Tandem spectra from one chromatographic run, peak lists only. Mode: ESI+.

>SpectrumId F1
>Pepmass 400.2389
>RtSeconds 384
peak_mz      height
=========================
400.242      100
398.219      21
365.192      19
357.187      21
320.156      20
315.186      37
301.074      20
297.170      41
296.321      21
296.290      21
256.878      20
185.015      28
168.059      18
162.022      43
END

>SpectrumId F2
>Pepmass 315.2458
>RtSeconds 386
peak_mz      height
=========================
315.250      64
313.219      39
298.254      30
297.241      91
223.204      100
205.195      84
204.878      25
198.110      24
136.120      23
135.117      29
109.099      33
102.098      23
97.059       31
91.052       27
END

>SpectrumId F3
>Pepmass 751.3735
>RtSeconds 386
peak_mz      height
=========================
661.711      58
631.450      100
599.350      52
599.062      59
567.384      68
474.815      53
422.241      63
373.205      53
361.803      71
352.028      78
140.057      56
129.050      61
95.050       63
89.060       57
END

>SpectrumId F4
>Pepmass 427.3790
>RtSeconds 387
peak_mz      height
=========================
326.328      2
325.328      22
324.325      100
END

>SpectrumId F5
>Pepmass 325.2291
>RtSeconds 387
peak_mz      height
=========================
323.245      41
308.865      31
295.190      60
280.237      23
277.092      64
270.879      72
183.220      100
END

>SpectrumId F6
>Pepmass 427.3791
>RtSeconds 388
peak_mz      height
=========================
326.332      3
325.328      18
324.325      100
END

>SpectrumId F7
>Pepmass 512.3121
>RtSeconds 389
peak_mz      height
=========================
510.323      37
509.834      73
507.502      66
498.493      48
467.935      30
425.074      30
405.183      33
301.295      30
235.170      31
227.121      30
189.042      30
133.084      100
127.150      31
125.127      29
END

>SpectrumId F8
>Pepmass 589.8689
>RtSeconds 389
peak_mz      height
=========================
589.876      30
543.203      6
502.759      9
430.267      6
400.862      7
394.152      7
353.732      7
342.344      7
255.227      11
228.205      23
227.200      100
207.056      6
183.178      11
147.098      7
END

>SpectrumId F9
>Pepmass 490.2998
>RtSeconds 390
peak_mz      height
=========================
487.807      100
487.384      43
487.352      57
487.322      32
479.319      38
359.209      32
311.231      33
298.168      37
289.159      31
277.098      36
258.249      34
177.111      45
151.016      31
134.096      35
END

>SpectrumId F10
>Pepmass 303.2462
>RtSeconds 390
peak_mz      height
=========================
303.245      12
301.166      15
301.136      10
287.121      11
286.247      15
285.238      100
247.230      18
229.224      11
212.208      30
211.203      69
158.961      11
137.126      13
123.116      10
86.066       11
END

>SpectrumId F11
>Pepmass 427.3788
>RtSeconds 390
peak_mz      height
=========================
420.816      9
407.179      8
338.890      6
329.885      10
325.328      11
325.231      6
324.325      100
320.393      8
309.289      8
300.842      8
268.991      7
251.260      6
179.106      7
111.112      6
END

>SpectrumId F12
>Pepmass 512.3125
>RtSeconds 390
peak_mz      height
=========================
509.851      11
507.521      9
501.338      8
493.100      8
486.214      7
443.145      7
363.201      8
297.069      7
227.199      100
189.049      7
135.107      7
127.143      8
107.072      10
104.078      8
END

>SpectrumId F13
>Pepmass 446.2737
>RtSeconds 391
peak_mz      height
=========================
444.773      61
444.333      100
443.778      48
443.350      59
443.303      57
436.304      48
435.786      84
374.190      52
312.840      59
265.171      74
212.987      48
133.084      70
125.058      47
89.062       48
END

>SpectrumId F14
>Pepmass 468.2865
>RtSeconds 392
peak_mz      height
=========================
466.305      26
453.819      27
451.351      30
451.200      36
450.494      29
433.209      30
431.309      33
412.306      43
348.091      28
283.175      27
227.201      100
225.090      40
109.106      30
89.061       26
END

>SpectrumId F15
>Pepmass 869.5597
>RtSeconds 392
peak_mz      height
=========================
859.021      100
852.697      83
711.232      96
667.294      83
646.184      91
580.796      71
569.564      91
505.313      66
484.860      70
469.355      93
270.129      82
178.061      92
121.101      96
87.043       70
END

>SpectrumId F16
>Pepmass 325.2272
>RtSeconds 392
peak_mz      height
=========================
316.846      23
311.107      64
301.163      39
301.127      77
300.172      100
289.162      71
283.147      56
237.075      70
219.029      69
217.102      79
189.124      60
154.089      61
107.085      69
END

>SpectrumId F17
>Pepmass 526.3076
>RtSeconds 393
peak_mz      height
=========================
524.335      57
523.844      54
523.309      30
510.413      33
509.440      44
507.493      27
405.856      26
367.303      29
325.204      41
228.205      32
227.235      27
227.201      100
221.146      34
177.111      31
END

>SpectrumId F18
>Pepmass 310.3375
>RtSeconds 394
peak_mz      height
=========================
294.237      53
293.204      67
292.222      66
292.193      92
291.237      30
275.079      85
266.253      95
193.179      100
110.013      18
END

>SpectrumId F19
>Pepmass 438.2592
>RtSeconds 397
peak_mz      height
=========================
435.764      16
417.174      17
413.177      20
333.192      16
311.078      16
228.208      29
227.254      17
227.198      100
225.106      18
217.120      18
183.173      29
146.060      19
135.117      16
103.077      28
END

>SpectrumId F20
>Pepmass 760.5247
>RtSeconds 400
peak_mz      height
=========================
362.871      2
228.206      12
227.200      100
177.113      3
147.104      3
133.085      3
103.076      8
END

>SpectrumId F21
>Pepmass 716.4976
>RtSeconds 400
peak_mz      height
=========================
699.489      4
228.205      9
227.200      100
147.101      2
103.074      3
END

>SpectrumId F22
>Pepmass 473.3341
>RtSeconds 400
peak_mz      height
=========================
457.198      85
451.230      54
449.170      49
377.848      64
367.326      75
353.263      63
351.250      53
339.253      71
331.193      100
325.266      64
311.259      56
258.249      94
149.093      77
123.112      83
END

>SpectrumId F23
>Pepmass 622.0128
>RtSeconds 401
peak_mz      height
=========================
620.439      39
620.350      6
619.439      100
558.755      6
558.022      6
540.007      12
408.183      6
341.091      6
331.963      8
289.938      11
287.945      12
239.109      6
227.925      8
133.080      6
END

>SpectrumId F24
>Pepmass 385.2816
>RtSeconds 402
peak_mz      height
=========================
383.185      100
381.218      48
367.219      28
355.211      10
327.182      29
324.327      19
272.879      22
241.147      6
190.026      23
END

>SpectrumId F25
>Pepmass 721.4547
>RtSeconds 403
peak_mz      height
=========================
706.218      75
656.709      74
634.301      76
608.336      66
605.455      91
585.796      68
581.968      74
472.255      70
436.331      77
428.872      81
411.441      72
381.228      100
255.238      70
101.061      94
END

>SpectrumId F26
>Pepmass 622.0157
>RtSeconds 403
peak_mz      height
=========================
620.438      53
619.438      100
601.730      7
590.241      7
540.004      15
477.981      10
476.040      7
475.991      7
331.961      7
311.945      8
289.944      7
287.983      7
268.934      8
207.060      8
END

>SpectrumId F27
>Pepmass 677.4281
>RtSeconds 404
peak_mz      height
=========================
674.488      17
567.489      17
495.705      15
477.270      16
450.816      18
380.817      17
375.250      16
352.258      30
351.250      100
255.087      15
244.995      18
239.206      15
196.086      17
182.195      17
END

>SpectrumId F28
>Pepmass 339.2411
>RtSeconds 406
peak_mz      height
=========================
337.105      52
327.158      13
320.961      62
298.901      53
290.090      23
289.190      100
278.895      14
250.114      34
203.164      47
203.031      52
125.022      71
END

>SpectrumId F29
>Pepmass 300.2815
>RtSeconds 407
peak_mz      height
=========================
298.334      78
289.107      69
283.268      56
275.148      66
227.201      100
213.108      51
END

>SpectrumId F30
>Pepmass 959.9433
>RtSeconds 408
peak_mz      height
=========================
956.620      55
870.538      58
852.612      57
834.057      82
785.509      60
538.920      64
438.838      67
430.779      98
428.219      100
373.225      53
337.959      64
321.919      55
284.089      69
263.166      59
END

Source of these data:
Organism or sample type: Homo sapiens
Acquired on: maXis
Preparation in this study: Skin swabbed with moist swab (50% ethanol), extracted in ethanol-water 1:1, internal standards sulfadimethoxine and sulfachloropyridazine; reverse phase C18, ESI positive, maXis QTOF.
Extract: ethanol-water 1:1
Clinical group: healthy
Method: C18 reverse phase, ESI positive, maXis
Material: facial skin swab
Study: Shiseido skin samples
Accession: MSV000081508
